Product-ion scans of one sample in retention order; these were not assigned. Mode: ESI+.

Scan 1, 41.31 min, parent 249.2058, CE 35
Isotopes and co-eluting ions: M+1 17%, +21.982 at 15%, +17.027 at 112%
big peaks [over 30%]	172.9759	114.9503
mid-size peaks [5 to 30%]	117.0661	174.0159	175.0364	100.9472
small peaks [up to 5%]	231.0806	115.9002

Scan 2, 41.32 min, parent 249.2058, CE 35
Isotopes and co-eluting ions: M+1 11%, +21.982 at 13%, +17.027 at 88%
big peaks [over 30%]	173.0087	115.0362
mid-size peaks [5 to 30%]	117.0876	174.0214	175.0551	230.8827	101.1287
small peaks [up to 5%]	116.0647

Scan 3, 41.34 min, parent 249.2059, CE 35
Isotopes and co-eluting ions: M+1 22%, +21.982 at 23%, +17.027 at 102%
big peaks [over 30%]	172.9562	114.9473
mid-size peaks [5 to 30%]	116.9568	173.9668	174.9225	101.0174	230.9751
small peaks [up to 5%]	115.9251	132.9660

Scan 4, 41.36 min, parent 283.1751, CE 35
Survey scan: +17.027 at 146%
big peaks [over 30%]	239.1251
mid-size peaks [5 to 30%]	133.0504	177.0150
small peaks [up to 5%]	89.0273	195.1346

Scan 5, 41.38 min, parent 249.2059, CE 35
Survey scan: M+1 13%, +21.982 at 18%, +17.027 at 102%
big peaks [over 30%]	173.0464	115.0832
mid-size peaks [5 to 30%]	174.0075	117.0488	174.9231	101.0978	230.9999
small peaks [up to 5%]	116.0831

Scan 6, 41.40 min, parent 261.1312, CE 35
big peaks [over 30%]	218.9315	221.0214	237.0309
mid-size peaks [5 to 30%]	238.9661	243.1837	219.9232	215.0381	244.1673	242.3283	216.1892	232.7645	217.0298
small peaks [up to 5%]	197.0566	204.2952

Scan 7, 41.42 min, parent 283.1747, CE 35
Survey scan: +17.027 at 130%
big peaks [over 30%]	239.0996
mid-size peaks [5 to 30%]	133.0304	177.0533
small peaks [up to 5%]	89.1094

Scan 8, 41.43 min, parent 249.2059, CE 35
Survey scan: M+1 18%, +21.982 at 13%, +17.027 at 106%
big peaks [over 30%]	173.0050	114.9841
mid-size peaks [5 to 30%]	174.1249	117.0888	101.1318
small peaks [up to 5%]	175.0362	230.9953	116.1408	132.8548

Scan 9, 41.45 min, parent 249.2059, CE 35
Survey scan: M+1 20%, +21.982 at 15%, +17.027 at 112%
big peaks [over 30%]	173.0008	114.9811
mid-size peaks [5 to 30%]	174.0424	117.0220	174.9871	101.0444
small peaks [up to 5%]	231.0652

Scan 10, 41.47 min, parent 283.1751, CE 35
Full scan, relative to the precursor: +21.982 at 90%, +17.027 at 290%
big peaks [over 30%]	239.0992
mid-size peaks [5 to 30%]	133.0672	177.0039
small peaks [up to 5%]	89.0802

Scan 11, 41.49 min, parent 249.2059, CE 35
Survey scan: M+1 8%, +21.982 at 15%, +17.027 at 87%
big peaks [over 30%]	173.0172
mid-size peaks [5 to 30%]	114.9306	116.9259	174.0973	101.0172	175.1301	230.9580
small peaks [up to 5%]	115.8643

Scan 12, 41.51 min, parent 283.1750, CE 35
big peaks [over 30%]	239.1101
mid-size peaks [5 to 30%]	133.0572	177.0869
small peaks [up to 5%]	88.9870

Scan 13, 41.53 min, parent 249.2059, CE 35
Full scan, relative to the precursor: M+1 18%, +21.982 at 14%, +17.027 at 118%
big peaks [over 30%]	173.0441	115.0005
mid-size peaks [5 to 30%]	117.0942	174.1518	175.0569	101.0836	231.0015
small peaks [up to 5%]	116.0373	133.0609

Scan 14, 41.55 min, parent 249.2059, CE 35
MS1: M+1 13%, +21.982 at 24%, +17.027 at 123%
big peaks [over 30%]	172.9764	114.9083
mid-size peaks [5 to 30%]	117.0313	174.0161	174.9799
small peaks [up to 5%]	100.9494	230.9994	115.9602	133.0226

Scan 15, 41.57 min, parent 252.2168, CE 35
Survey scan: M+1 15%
big peaks [over 30%]	207.0810
mid-size peaks [5 to 30%]	208.1734
small peaks [up to 5%]	235.1246

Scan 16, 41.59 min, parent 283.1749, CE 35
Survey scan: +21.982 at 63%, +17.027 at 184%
big peaks [over 30%]	239.0742
mid-size peaks [5 to 30%]	133.0456	176.9944	88.9861

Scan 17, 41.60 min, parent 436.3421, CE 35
big peaks [over 30%]	390.9125
mid-size peaks [5 to 30%]	392.0127	417.1927
small peaks [up to 5%]	418.4128	394.9247	300.9383	393.9832	355.3209

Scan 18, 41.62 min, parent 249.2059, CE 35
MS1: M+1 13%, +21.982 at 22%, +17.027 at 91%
big peaks [over 30%]	173.0213	114.9984
mid-size peaks [5 to 30%]	117.0982	173.9964	174.9762	101.1220
small peaks [up to 5%]	230.9077	116.0503

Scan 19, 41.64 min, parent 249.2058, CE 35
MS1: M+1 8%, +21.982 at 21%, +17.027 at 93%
big peaks [over 30%]	172.9922	114.9444
mid-size peaks [5 to 30%]	174.0146	116.9826	175.0623	101.0149
small peaks [up to 5%]	231.1237	115.9940

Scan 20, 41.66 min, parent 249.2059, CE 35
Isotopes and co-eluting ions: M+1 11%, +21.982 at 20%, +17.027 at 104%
big peaks [over 30%]	172.9789	114.9912
mid-size peaks [5 to 30%]	117.0504	174.0694	174.9958	101.0787
small peaks [up to 5%]	230.9947	133.0187

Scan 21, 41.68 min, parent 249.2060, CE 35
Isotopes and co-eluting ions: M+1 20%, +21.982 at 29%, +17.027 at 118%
big peaks [over 30%]	173.0173	115.0252
mid-size peaks [5 to 30%]	117.1266	174.0367	174.9525	230.9923
small peaks [up to 5%]	101.0204

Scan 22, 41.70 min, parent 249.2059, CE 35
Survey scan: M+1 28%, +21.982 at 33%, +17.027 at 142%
big peaks [over 30%]	173.0112	114.9947
mid-size peaks [5 to 30%]	174.0867	117.0100	175.0438	101.0102	230.8953
small peaks [up to 5%]	191.1257

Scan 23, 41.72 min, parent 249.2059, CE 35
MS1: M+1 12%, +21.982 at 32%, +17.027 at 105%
big peaks [over 30%]	172.9464	114.9576
mid-size peaks [5 to 30%]	173.9850	117.0051	174.9671	101.0461
small peaks [up to 5%]	231.0455	115.9838

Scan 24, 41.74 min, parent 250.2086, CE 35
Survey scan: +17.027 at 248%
big peaks [over 30%]	172.9745	114.9545
mid-size peaks [5 to 30%]	116.9881	174.1244	101.0453	175.0088	230.9180
small peaks [up to 5%]	116.0527

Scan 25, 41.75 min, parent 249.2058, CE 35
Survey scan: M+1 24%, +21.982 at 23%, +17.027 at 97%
big peaks [over 30%]	172.9663	115.0051
mid-size peaks [5 to 30%]	116.9388	174.0088	100.9457	174.9801
small peaks [up to 5%]	230.9965	116.0316

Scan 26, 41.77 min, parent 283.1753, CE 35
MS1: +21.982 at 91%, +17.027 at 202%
big peaks [over 30%]	239.1115
mid-size peaks [5 to 30%]	133.1141	176.9544
small peaks [up to 5%]	89.0962

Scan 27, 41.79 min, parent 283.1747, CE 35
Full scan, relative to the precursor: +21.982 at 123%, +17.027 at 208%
big peaks [over 30%]	239.0942
mid-size peaks [5 to 30%]	133.0714	177.0448
small peaks [up to 5%]	89.0160

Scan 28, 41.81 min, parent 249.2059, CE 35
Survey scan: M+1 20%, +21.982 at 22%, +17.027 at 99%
big peaks [over 30%]	173.0171	115.0329
mid-size peaks [5 to 30%]	117.1217	174.0594	175.0425	231.0479
small peaks [up to 5%]	116.0076

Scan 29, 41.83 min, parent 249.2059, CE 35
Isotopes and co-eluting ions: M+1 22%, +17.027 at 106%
big peaks [over 30%]	173.0213	114.9692
mid-size peaks [5 to 30%]	174.1076	117.1217	175.1125	101.1140	230.9159
small peaks [up to 5%]	133.0194

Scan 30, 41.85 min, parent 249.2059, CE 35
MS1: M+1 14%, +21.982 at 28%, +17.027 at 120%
big peaks [over 30%]	172.9829	114.9667
mid-size peaks [5 to 30%]	174.0063	117.0013	174.9517	101.0614
small peaks [up to 5%]	231.0246	116.0875

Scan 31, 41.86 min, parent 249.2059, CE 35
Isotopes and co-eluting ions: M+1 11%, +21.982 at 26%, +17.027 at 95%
big peaks [over 30%]	172.9674	114.9968
mid-size peaks [5 to 30%]	117.0002	173.9603	174.9490	101.0280
small peaks [up to 5%]	230.8947	115.9872	191.1352

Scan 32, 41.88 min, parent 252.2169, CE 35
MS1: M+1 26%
big peaks [over 30%]	207.0407
mid-size peaks [5 to 30%]	207.9863
small peaks [up to 5%]	210.9876

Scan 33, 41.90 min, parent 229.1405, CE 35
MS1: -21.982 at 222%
big peaks [over 30%]	210.9251	186.9861
mid-size peaks [5 to 30%]	129.0118	146.9107	212.1549	185.0507	182.9441	111.0731	193.1709	202.9548	188.9495	188.0835
small peaks [up to 5%]	213.1798	141.1756

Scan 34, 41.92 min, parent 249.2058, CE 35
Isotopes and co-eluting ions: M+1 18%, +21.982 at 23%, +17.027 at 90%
big peaks [over 30%]	173.0391	114.9904
mid-size peaks [5 to 30%]	174.1399	175.0563	231.0227	100.9610

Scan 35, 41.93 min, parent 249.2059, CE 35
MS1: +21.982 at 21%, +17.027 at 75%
big peaks [over 30%]	172.9474	114.9433
mid-size peaks [5 to 30%]	117.0301	174.0039	174.9706	101.0450
small peaks [up to 5%]	231.0540

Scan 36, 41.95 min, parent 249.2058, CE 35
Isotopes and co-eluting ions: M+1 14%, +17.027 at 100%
big peaks [over 30%]	173.0215	114.9619
mid-size peaks [5 to 30%]	116.9816	174.0416	175.1246
small peaks [up to 5%]	100.9314	231.1308	133.1499	115.9434

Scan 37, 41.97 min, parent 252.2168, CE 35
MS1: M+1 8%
big peaks [over 30%]	207.1124
mid-size peaks [5 to 30%]	208.1155

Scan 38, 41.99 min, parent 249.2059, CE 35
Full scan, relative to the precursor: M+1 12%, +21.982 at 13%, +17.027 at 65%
big peaks [over 30%]	172.9665	114.9735
mid-size peaks [5 to 30%]	116.9776	173.9861	175.0523	101.0196	230.9270
small peaks [up to 5%]	115.9976

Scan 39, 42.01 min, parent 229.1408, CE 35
big peaks [over 30%]	211.0934	186.8734	146.9331	129.1119
mid-size peaks [5 to 30%]	210.2234	188.0408	193.0670	183.0918	185.1374	189.0629	148.0015	212.1671	203.1658	201.2200

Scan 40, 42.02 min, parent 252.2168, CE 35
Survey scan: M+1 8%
big peaks [over 30%]	172.9775	114.9545
mid-size peaks [5 to 30%]	117.0664	173.9997	174.9905	101.0385	231.0336

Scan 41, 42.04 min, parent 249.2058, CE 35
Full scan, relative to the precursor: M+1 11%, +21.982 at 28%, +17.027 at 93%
big peaks [over 30%]	172.9930
mid-size peaks [5 to 30%]	114.9743	174.0320	117.1024	175.0417
small peaks [up to 5%]	101.0991	230.9893	116.1411

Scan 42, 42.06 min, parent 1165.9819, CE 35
big peaks [over 30%]	1028.5948	1101.4639	1118.8085	1038.1312	909.4603	1147.3817	1120.7999	1117.7780	1100.8627	1061.1943	1066.4364	792.5743	740.4362	1030.1671

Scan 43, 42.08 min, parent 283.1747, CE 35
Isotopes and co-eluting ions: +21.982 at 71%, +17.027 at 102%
big peaks [over 30%]	239.0809
mid-size peaks [5 to 30%]	133.0534	177.1252
small peaks [up to 5%]	89.0317	195.1873

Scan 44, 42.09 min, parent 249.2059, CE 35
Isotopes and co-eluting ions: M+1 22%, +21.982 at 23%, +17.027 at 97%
big peaks [over 30%]	172.9577	114.9452
mid-size peaks [5 to 30%]	116.9806	174.1196	101.0212	175.0865
small peaks [up to 5%]	230.9756	115.9468

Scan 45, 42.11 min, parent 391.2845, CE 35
big peaks [over 30%]	149.0279
mid-size peaks [5 to 30%]	278.9290	166.9319	373.2599	372.1601
small peaks [up to 5%]	150.1402	279.9873	345.1179	349.2196	349.9441	366.7429	167.9651	350.8848	260.0268

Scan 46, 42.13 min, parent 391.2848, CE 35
big peaks [over 30%]	148.9748
mid-size peaks [5 to 30%]	278.9907	167.0602	260.1850	260.8472	149.9701
small peaks [up to 5%]	373.1624	280.0598	350.9603	372.2069	348.8070	345.2610

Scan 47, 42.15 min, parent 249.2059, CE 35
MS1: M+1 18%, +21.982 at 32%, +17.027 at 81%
big peaks [over 30%]	172.9674	114.8895
mid-size peaks [5 to 30%]	116.9752	174.0347	175.0787	231.1292	101.0373
small peaks [up to 5%]	116.0116

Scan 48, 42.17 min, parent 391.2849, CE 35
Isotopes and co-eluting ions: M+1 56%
big peaks [over 30%]	149.0224
mid-size peaks [5 to 30%]	278.9001	166.9689	260.7164	373.1165
small peaks [up to 5%]	150.0858	345.0642	372.1699	349.8751	348.9177	350.8549	280.0661

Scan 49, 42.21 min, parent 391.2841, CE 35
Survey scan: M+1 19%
big peaks [over 30%]	148.9526	278.9877
mid-size peaks [5 to 30%]	167.0083	260.2881	373.2550	261.0351	149.9439
small peaks [up to 5%]	345.0253	374.3183	349.8771	372.3067	280.0948	168.0770

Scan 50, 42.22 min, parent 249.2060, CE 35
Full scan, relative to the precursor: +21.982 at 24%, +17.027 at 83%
big peaks [over 30%]	173.0209	115.0758
mid-size peaks [5 to 30%]	117.0228	174.0219	174.9803	230.9336
small peaks [up to 5%]	116.0359

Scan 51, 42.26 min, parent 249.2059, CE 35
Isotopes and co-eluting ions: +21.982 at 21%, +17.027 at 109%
big peaks [over 30%]	172.9703	114.9721
mid-size peaks [5 to 30%]	116.9955	174.0277	174.8876	100.9970
small peaks [up to 5%]	230.9168

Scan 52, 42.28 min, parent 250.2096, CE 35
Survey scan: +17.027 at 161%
big peaks [over 30%]	172.9667	114.9695
mid-size peaks [5 to 30%]	116.9665	174.0772	101.0448	175.0944	231.0280
small peaks [up to 5%]	116.0118

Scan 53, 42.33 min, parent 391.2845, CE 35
big peaks [over 30%]	148.9983
mid-size peaks [5 to 30%]	278.8951	166.9670	373.2257	150.0046
small peaks [up to 5%]	345.1874	280.1648	374.1509	167.9867	349.1402	372.1398

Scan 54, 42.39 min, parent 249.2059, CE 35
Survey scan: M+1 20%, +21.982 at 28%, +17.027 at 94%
big peaks [over 30%]	172.9463
mid-size peaks [5 to 30%]	115.1060	117.0501	174.0086	230.9790	174.9225
small peaks [up to 5%]	101.1312	116.0559

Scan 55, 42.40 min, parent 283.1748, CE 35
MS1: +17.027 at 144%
big peaks [over 30%]	239.1079
mid-size peaks [5 to 30%]	133.0262	176.9665
small peaks [up to 5%]	89.0070	195.1740

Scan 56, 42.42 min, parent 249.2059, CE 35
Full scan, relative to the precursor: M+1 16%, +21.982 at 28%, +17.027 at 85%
big peaks [over 30%]	172.9424	114.9286
mid-size peaks [5 to 30%]	116.9672	173.9975	175.0174	100.9940
small peaks [up to 5%]	231.0069	115.9888

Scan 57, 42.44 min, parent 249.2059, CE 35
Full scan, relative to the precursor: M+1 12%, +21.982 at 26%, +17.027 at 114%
big peaks [over 30%]	173.0308	114.9808
mid-size peaks [5 to 30%]	117.0606	174.0370	175.0691	101.0430	230.9698
small peaks [up to 5%]	116.0331

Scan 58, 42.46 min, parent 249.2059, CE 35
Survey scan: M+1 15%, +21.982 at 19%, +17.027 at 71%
big peaks [over 30%]	173.0126	115.0389
mid-size peaks [5 to 30%]	174.1364	117.0398	175.0271	101.0965
small peaks [up to 5%]	231.0529	116.1060

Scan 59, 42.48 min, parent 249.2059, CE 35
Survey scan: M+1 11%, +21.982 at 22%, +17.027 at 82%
big peaks [over 30%]	173.0122	115.0164
mid-size peaks [5 to 30%]	117.0293	174.0314	174.9484	230.9713
small peaks [up to 5%]	115.9998

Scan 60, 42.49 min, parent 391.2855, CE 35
big peaks [over 30%]	149.0246
mid-size peaks [5 to 30%]	278.9133	166.9027	150.0998
small peaks [up to 5%]	372.2702	350.9345	345.0961	373.1463	279.9798

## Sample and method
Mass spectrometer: LTQ-FT (Thermo Fisher Scientific)
Sample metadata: blank injection
Dataset: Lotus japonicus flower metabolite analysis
